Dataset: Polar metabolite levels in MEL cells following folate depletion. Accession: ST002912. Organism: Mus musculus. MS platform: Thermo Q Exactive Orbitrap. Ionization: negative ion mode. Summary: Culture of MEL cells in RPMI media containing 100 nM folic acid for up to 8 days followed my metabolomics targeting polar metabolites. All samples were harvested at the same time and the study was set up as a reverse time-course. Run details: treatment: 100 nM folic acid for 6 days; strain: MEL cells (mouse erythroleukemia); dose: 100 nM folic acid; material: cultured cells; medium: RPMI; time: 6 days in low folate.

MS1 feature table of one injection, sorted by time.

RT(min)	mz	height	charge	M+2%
7.10	160.016	6.7e4	-	-
7.10	255.001	6.4e4	-	-
7.10	156.005	4.3e4	-	-
7.10	236.993	4.2e4	-	-
7.10	221.025	3.9e4	-	-
7.10	233.078	3.1e4	-	-
7.10	174.041	2.7e4	-	-
7.10	337.004	2.4e4	-	-
7.14	159.015	4.1e5	1	16
7.14	99.007	3.7e5	-	-
7.14	156.991	1.2e5	-	-
7.14	240.970	9.1e4	-	-
7.14	217.084	8.6e4	-	-
7.14	125.900	8.4e4	-	-
7.14	234.977	6.8e4	-	-
7.14	168.015	3.3e4	-	-
7.14	227.093	3.1e4	-	-
7.14	143.992	2.9e4	-	-
7.17	242.967	6.9e4	-	-
7.17	114.981	6.8e4	-	-
7.17	118.005	4.8e4	-	-
7.17	149.945	4.4e4	-	-
7.17	129.031	3.1e4	-	-
7.17	139.052	3.1e4	-	-
7.21	72.993	4.3e5	-	-
7.21	279.063	3.3e5	1	-
7.21	319.079	1.5e5	-	-
7.21	213.013	1.5e5	-	-
7.21	207.052	1.2e5	-	-
7.21	263.016	9.3e4	-	-
7.21	147.947	8.1e4	-	-
7.21	254.005	7.9e4	-	-
7.21	120.039	5.8e4	-	-
7.21	201.114	4.7e4	-	-
7.21	128.084	4.3e4	-	-
7.21	280.044	4.1e4	-	-
7.21	127.898	3.9e4	-	-
7.21	144.067	3.5e4	-	-
7.25	203.068	3.0e5	-	-
7.25	187.073	2.4e5	-	-
